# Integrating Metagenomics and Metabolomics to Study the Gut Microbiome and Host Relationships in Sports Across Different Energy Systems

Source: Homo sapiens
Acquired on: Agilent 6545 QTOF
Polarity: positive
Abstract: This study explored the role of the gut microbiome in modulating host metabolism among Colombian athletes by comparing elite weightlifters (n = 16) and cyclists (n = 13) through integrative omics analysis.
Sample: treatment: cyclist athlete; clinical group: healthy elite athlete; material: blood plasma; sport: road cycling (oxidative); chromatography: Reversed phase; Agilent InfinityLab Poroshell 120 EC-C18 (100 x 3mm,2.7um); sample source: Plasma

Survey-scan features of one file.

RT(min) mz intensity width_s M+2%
0.66 100.040 2.0e3 6 -
0.66 383.965 2.0e3 6 -
0.66 77.039 1.7e3 4 -
0.66 60.045 1.4e3 8 -
0.66 149.059 1.2e3 4 -
0.67 294.134 6.8e3 9 -
0.67 133.081 5.0e3 10 -
0.67 133.091 4.8e3 10 -
0.67 915.227 4.3e3 5 -
0.67 607.162 3.7e3 8 -
0.67 142.050 3.4e3 10 -
0.67 609.148 3.2e3 11 -
0.67 324.001 3.2e3 7 -
0.67 133.101 2.8e3 7 -
0.67 636.104 2.3e3 9 -
0.67 143.081 2.2e3 13 -
0.67 355.011 1.8e3 4 -
0.67 287.055 1.8e3 10 -
0.67 1005.083 1.7e3 7 -
0.67 115.079 1.7e3 8 -
0.67 339.975 1.5e3 5 -
0.67 939.190 1.5e3 4 -
0.67 162.089 1.3e3 13 -
0.67 950.177 1.3e3 6 -
0.67 899.253 1.3e3 10 -
0.67 631.127 1.2e3 6 -
0.69 901.237 7.4e3 8 13
0.69 676.053 7.1e3 7 21
0.69 235.093 6.9e3 14 -
0.69 88.039 5.9e3 11 -
0.69 928.195 4.6e3 7 -
0.69 146.045 3.2e3 7 -
0.69 349.018 3.0e3 19 -
0.69 129.066 2.4e3 11 -
0.69 264.988 1.8e3 8 -
0.69 248.114 1.7e3 5 -
0.69 231.055 1.5e3 12 -
0.69 814.180 1.1e3 6 -
0.71 114.997 2.6e3 4 -
0.71 203.103 2.5e3 7 -
